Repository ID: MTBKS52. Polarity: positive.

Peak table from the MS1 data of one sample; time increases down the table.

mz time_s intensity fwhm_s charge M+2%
566.578 948 5.8e1 4 - -
184.989 948 5.4e1 7 - -
182.972 948 4.9e1 3 - -
635.627 948 3.3e1 4 - -
630.595 948 3.0e1 4 - -
623.628 948 2.7e1 9 - -
591.554 948 2.6e1 4 - -
551.532 948 2.6e1 5 - -
508.499 948 2.4e1 3 - -
573.510 948 2.1e1 7 - -
715.194 948 1.9e1 7 - -
681.620 948 1.5e1 5 - -
100.957 948 1.1e1 5 - -
114.015 948 1.0e1 9 - -
553.548 949 3.1e1 2 - -
642.599 949 2.6e1 3 - -
541.551 949 2.1e1 2 - -
606.600 949 5.8e1 20 - -
574.531 949 3.9e1 7 - -
186.985 949 2.4e1 5 - -
284.915 949 2.2e1 5 - -
631.595 949 2.0e1 12 - -
562.533 950 4.6e1 6 - -
534.509 950 3.4e1 3 - -
577.554 950 3.2e1 10 - -
584.606 950 2.6e1 8 - -
692.712 950 1.8e1 4 - -
580.586 950 5.9e1 10 - -
678.690 950 3.7e1 11 - -
520.485 950 3.3e1 8 - -
339.351 950 2.2e1 7 - -
101.508 950 1.8e1 4 - -
545.489 950 1.5e1 5 - -
500.533 950 1.2e1 5 - -
605.594 951 3.2e1 3 - -
526.543 951 3.2e1 8 - -
595.603 951 3.1e1 8 - -
145.959 951 3.1e1 7 - -
549.528 951 3.1e1 4 - -
698.660 951 2.0e1 5 - -
648.638 951 4.2e1 3 - -
662.661 951 4.1e1 24 - -
610.625 951 3.4e1 5 - -
146.985 951 3.3e1 26 - -
508.489 951 2.8e1 7 - -
102.131 951 2.4e1 7 - -
601.543 951 1.6e1 4 - -
578.562 952 5.8e1 7 - -
554.567 952 5.5e1 18 - -
620.615 952 4.7e1 7 - -
593.588 952 4.4e1 26 - -
616.585 952 3.9e1 18 - -
630.606 952 3.6e1 10 - -
527.533 952 2.3e1 4 - -
688.683 952 2.3e1 4 - -
589.556 952 2.2e1 10 - -
528.554 952 2.0e1 7 - -
142.995 952 1.8e1 11 - -
391.299 952 1.6e1 4 - -
624.644 952 4.0e1 5 - -
660.645 952 3.6e1 8 - -
484.489 952 2.9e1 7 - -
533.475 952 1.6e1 10 - -
504.461 952 1.4e1 5 - -
637.648 953 2.9e1 5 - -
584.622 953 2.7e1 3 - -
509.490 953 1.9e1 4 - -
571.495 953 1.8e1 4 - -
184.989 953 4.6e1 3 - -
510.504 953 4.1e1 3 - -
619.601 953 3.0e1 5 - -
672.641 953 2.8e1 16 - -
663.659 953 2.6e1 12 - -
555.579 953 2.4e1 4 - -
572.516 953 2.4e1 11 - -
700.682 953 1.7e1 8 - -
639.167 953 1.1e1 5 - -
114.020 953 1.0e1 5 - -
534.515 954 3.1e1 6 - -
628.588 954 2.8e1 3 - -
110.023 954 2.0e1 21 - -
622.627 954 5.8e1 16 - -
635.636 954 3.1e1 9 - -
633.610 954 2.5e1 4 - -
712.693 954 1.8e1 4 - -
115.969 954 1.4e1 3 - -
391.290 954 1.4e1 4 - -
568.593 955 5.4e1 6 - -
632.615 955 4.7e1 12 - -
553.561 955 3.0e1 5 - -
642.582 955 2.9e1 4 - -
732.756 955 1.5e1 6 - -
634.618 955 4.7e1 6 - -
638.647 955 4.3e1 8 - -
223.997 955 3.3e1 6 - -
600.564 955 3.1e1 4 - -
100.017 955 2.1e1 7 - -
544.495 955 1.9e1 13 - -
612.536 955 1.8e1 7 - -
506.469 955 1.8e1 5 - -
535.520 955 1.6e1 4 - -
413.272 955 1.6e1 6 - -
539.539 956 3.3e1 5 - -
496.486 956 2.7e1 5 - -
612.643 956 1.8e1 5 - -
245.887 956 1.8e1 3 - -
636.638 956 4.8e1 10 - -
588.553 956 4.2e1 13 - -
605.582 956 3.8e1 5 - -
575.538 956 2.8e1 13 - -
494.483 956 2.6e1 4 - -
532.495 956 2.4e1 10 - -
685.663 956 1.4e1 5 - -
562.540 957 4.7e1 5 - -
538.531 957 4.7e1 6 - -
581.576 957 4.1e1 5 - -
694.693 957 3.0e1 4 - -
365.118 957 1.2e1 8 - -
608.617 958 6.1e1 32 - -
182.974 958 3.8e1 3 - -
652.684 958 2.8e1 2 - -
546.513 958 2.5e1 9 - -
661.646 958 2.4e1 11 - -
665.694 958 2.0e1 4 - -
384.351 958 1.7e1 5 - -
470.490 958 1.6e1 4 - -
540.550 958 4.1e1 14 1 -
136.026 958 1.9e1 4 - -
559.512 958 1.2e1 5 - -
184.994 959 5.1e1 8 - -
607.599 959 4.1e1 19 - -
630.612 959 3.7e1 2 - -
678.685 959 3.6e1 4 - -
535.511 959 2.3e1 5 - -
521.477 959 1.8e1 7 - -
101.511 959 1.1e1 11 - -
603.570 959 3.4e1 9 - -
284.193 959 2.6e1 4 - -
688.662 959 2.3e1 4 - -
102.091 959 2.1e1 4 - -
547.511 959 2.0e1 8 - -
710.641 959 1.3e1 3 - -
115.971 959 1.2e1 6 - -
582.590 960 4.3e1 3 - -
621.612 960 3.3e1 3 - -
523.512 960 2.2e1 6 - -
217.105 960 1.2e1 3 - -
580.584 960 6.0e1 9 - -
660.646 960 3.3e1 6 - -
498.502 960 1.9e1 3 - -
533.499 960 1.4e1 4 - -
644.606 961 4.3e1 11 - -
617.577 961 3.5e1 5 - -
577.552 961 3.4e1 12 - -
553.552 961 3.2e1 5 - -
313.331 961 3.0e1 4 - -
534.511 961 2.9e1 6 - -
528.452 961 1.0e1 3 - -
632.627 961 5.6e1 7 - -
562.534 961 4.6e1 9 - -
184.990 961 3.9e1 5 - -
182.968 961 3.8e1 4 - -
672.632 961 3.3e1 4 - -
674.663 961 3.1e1 5 - -
525.514 961 2.2e1 4 - -
611.621 961 2.0e1 6 - -
518.489 961 1.6e1 7 - -
101.013 961 1.0e1 7 - -
512.517 962 2.9e1 7 - -
182.194 962 2.5e1 7 - -
661.657 962 2.2e1 4 - -
102.096 962 1.3e1 7 - -
762.747 962 1.0e1 4 - -
702.695 962 2.6e1 6 - -
509.491 962 1.7e1 3 - -
550.540 963 5.3e1 12 - -
524.514 963 4.1e1 10 - -
556.584 963 2.7e1 7 - -
631.614 963 2.7e1 5 - -
582.601 964 4.6e1 8 - -
146.983 964 3.6e1 5 - -
383.318 964 3.2e1 4 - -
498.513 964 2.1e1 4 - -
145.962 964 2.0e1 9 - -
675.665 964 1.8e1 4 - -
110.022 964 1.4e1 11 - -
422.375 964 1.1e1 3 - -
634.627 964 5.5e1 14 - -
590.574 964 4.8e1 5 - -
644.616 964 3.2e1 4 - -
618.597 965 5.5e1 29 - -
139.992 965 5.3e1 4 - -
579.570 965 4.6e1 30 - -
633.604 965 3.8e1 5 - -
680.696 965 2.9e1 5 - -
678.673 965 2.6e1 7 - -
692.695 965 2.5e1 4 - -
670.618 965 2.5e1 7 - -
688.672 965 2.3e1 5 - -
103.961 965 2.1e1 9 - -
668.614 965 2.0e1 6 - -
927.243 965 1.9e1 5 - -
598.633 965 1.6e1 7 - -
555.472 965 1.2e1 5 - -
568.583 965 5.2e1 15 - -
662.659 965 4.1e1 17 - -
581.589 965 3.9e1 6 - -
690.681 965 2.6e1 7 - -
698.647 965 2.4e1 4 - -
719.705 965 1.3e1 3 - -
509.502 965 1.2e1 4 - -
540.556 966 4.2e1 10 - -
506.470 966 1.6e1 4 - -
468.446 966 1.4e1 6 - -
717.696 966 9.8e0 5 - -
538.535 966 4.9e1 4 - -
676.687 966 2.9e1 4 - -
551.527 966 2.9e1 6 - -
702.674 967 2.6e1 5 - -
223.994 967 2.3e1 5 - -
136.028 967 2.0e1 5 - -
622.638 967 4.5e1 4 - -
614.565 967 2.8e1 6 - -
539.547 967 2.6e1 9 - -
692.709 967 2.5e1 5 - -
670.626 967 2.3e1 5 - -
365.117 967 1.8e1 7 - -
157.091 967 1.4e1 5 - -
928.255 967 1.3e1 9 - -
613.538 967 1.2e1 4 - -
533.472 967 1.2e1 6 - -
582.592 968 5.6e1 4 - -
567.565 968 3.9e1 11 - -
138.986 968 1.3e1 5 - -
526.422 968 1.1e1 3 - -
576.550 968 5.9e1 20 - -
664.677 968 4.4e1 10 - -
574.539 968 3.4e1 14 - -
526.536 968 3.2e1 6 - -
637.656 968 3.0e1 4 - -
100.013 968 1.4e1 10 - -
715.666 968 9.1e0 4 - -
602.557 969 3.7e1 6 - -
656.608 969 2.7e1 9 - -
102.087 969 1.8e1 4 - -
728.704 969 1.2e1 5 - -
596.608 969 4.6e1 10 - -
624.652 969 3.7e1 5 - -
548.520 969 3.6e1 7 - -
565.560 969 3.1e1 3 - -
642.585 969 2.8e1 5 - -
520.482 969 2.7e1 5 - -
557.492 969 1.3e1 4 - -
301.298 970 5.1e1 3 - -
648.642 970 4.2e1 5 - -
610.632 970 3.7e1 7 - -
228.196 970 3.7e1 4 - -
549.517 970 2.6e1 7 - -
226.223 970 2.0e1 3 - -
734.744 970 1.2e1 3 - -
590.573 970 5.0e1 5 - -
139.993 970 4.4e1 12 - -
589.544 970 3.2e1 11 - -
212.204 970 2.3e1 3 - -
535.505 970 2.2e1 3 - -
629.590 970 2.0e1 5 - -
517.465 970 9.5e0 3 - -
632.613 971 5.0e1 15 - -
650.659 971 4.3e1 3 - -
562.531 971 4.2e1 5 - -
690.704 971 2.9e1 5 - -
639.653 971 2.3e1 5 - -
508.479 971 2.1e1 4 - -
627.569 971 2.0e1 7 - -
284.196 971 2.0e1 4 - -
659.654 971 1.7e1 5 - -
142.994 971 1.4e1 5 - -
519.467 971 1.2e1 5 - -
715.708 971 1.0e1 4 - -
620.620 971 5.1e1 7 - -
141.962 971 2.6e1 6 - -
694.712 971 2.2e1 4 - -
100.018 971 1.2e1 6 - -
560.527 972 2.8e1 13 - -
536.519 972 4.1e1 5 - -
223.993 972 1.7e1 3 - -
413.277 972 1.5e1 3 - -
495.474 972 1.3e1 3 - -
505.454 972 1.0e1 6 - -
607.596 973 3.9e1 9 - -
619.598 973 3.3e1 7 - -
661.641 973 2.5e1 3 - -
643.596 973 2.4e1 4 - -
927.255 973 2.1e1 4 - -
524.526 973 3.7e1 12 - -
635.627 973 2.8e1 8 - -
651.661 973 2.6e1 5 - -
141.000 973 2.1e1 14 - -
186.986 973 1.9e1 8 - -
667.704 973 1.3e1 6 - -
636.638 974 4.9e1 6 1 -
607.608 974 3.9e1 5 - -
581.589 974 3.6e1 6 - -
602.575 974 3.3e1 5 - -
656.610 974 2.6e1 4 - -
583.601 974 2.5e1 10 - -
712.679 974 1.9e1 5 - -
554.560 974 4.7e1 7 - -
588.557 974 3.7e1 4 - -
628.587 974 2.3e1 6 - -
608.613 975 5.9e1 12 - -
550.536 975 5.0e1 19 1 -
690.679 975 3.0e1 4 - -
672.637 975 2.9e1 7 - -
649.654 975 2.5e1 12 - -
549.514 975 2.5e1 8 - -
663.645 975 2.5e1 7 - -
103.964 975 2.2e1 5 - -
480.461 975 2.0e1 5 - -
641.576 975 1.7e1 3 - -
170.107 975 1.6e1 9 - -
556.586 975 1.6e1 4 - -
105.959 975 1.4e1 6 - -
145.957 975 1.1e1 5 - -
507.460 975 1.1e1 5 - -
382.342 975 1.0e1 5 - -
564.555 975 6.0e1 10 - -
650.651 975 4.8e1 4 - -
184.989 975 3.1e1 8 - -
243.892 975 2.6e1 3 - -
692.706 975 2.3e1 7 - -
628.206 975 2.1e1 2 - -
407.339 975 1.0e1 6 - -
630.601 976 4.1e1 5 - -
676.672 976 3.7e1 4 - -
496.490 976 2.7e1 6 - -
182.193 976 2.3e1 3 - -
569.586 976 2.0e1 3 - -
484.497 976 1.8e1 6 - -
399.333 976 1.0e1 5 - -
731.677 976 1.0e1 3 - -
575.422 976 9.4e0 3 - -
605.576 976 3.9e1 6 - -
526.541 976 3.6e1 8 - -
643.602 976 2.7e1 4 - -
149.032 976 1.4e1 4 - -
655.616 976 1.3e1 4 - -
595.602 977 5.3e1 6 - -
273.173 977 2.9e1 11 - -
702.686 977 2.8e1 8 - -
715.200 977 2.0e1 5 - -
110.020 977 1.2e1 6 - -
621.621 977 3.2e1 6 - -
658.640 977 3.0e1 4 - -
617.580 977 2.9e1 13 - -
561.533 977 1.8e1 5 - -
443.353 977 1.7e1 4 - -
466.438 977 1.4e1 5 - -
566.567 978 5.8e1 19 1 -
622.624 978 5.3e1 13 - -
646.630 978 4.8e1 22 - -
610.628 978 3.6e1 9 - -
633.611 978 3.5e1 9 - -
645.616 978 2.3e1 4 - -
136.024 978 1.9e1 8 - -
572.502 978 1.5e1 5 - -
606.599 978 5.5e1 7 - -
556.558 978 2.7e1 5 - -
670.622 978 2.2e1 4 - -
546.496 978 2.0e1 6 - -
511.502 978 1.8e1 6 - -
124.091 978 9.1e0 5 - -
100.017 978 9.1e0 7 - -
562.522 979 3.5e1 5 - -
672.625 979 3.3e1 4 - -
577.541 979 3.2e1 5 - -
659.631 979 2.7e1 4 - -
684.625 979 2.3e1 7 - -
601.550 979 2.1e1 6 - -
136.028 979 1.7e1 6 - -
567.561 979 2.8e1 4 - -
539.530 979 2.5e1 5 - -
712.672 979 1.6e1 5 - -
530.460 979 1.4e1 5 - -
522.497 980 3.4e1 4 - -
642.586 980 2.4e1 4 - -
705.694 980 1.8e1 4 - -
453.797 980 1.5e1 4 - -
112.522 980 1.0e1 4 - -
171.149 980 1.0e1 2 - -
548.526 980 4.1e1 8 - -
524.521 980 3.7e1 4 - -
660.638 980 3.3e1 6 - -
663.647 980 3.0e1 4 - -
508.488 980 2.1e1 14 - -
648.647 981 4.5e1 6 - -
616.578 981 4.2e1 4 - -
638.667 981 4.1e1 8 - -
623.622 981 3.8e1 5 - -
644.600 981 3.2e1 5 - -
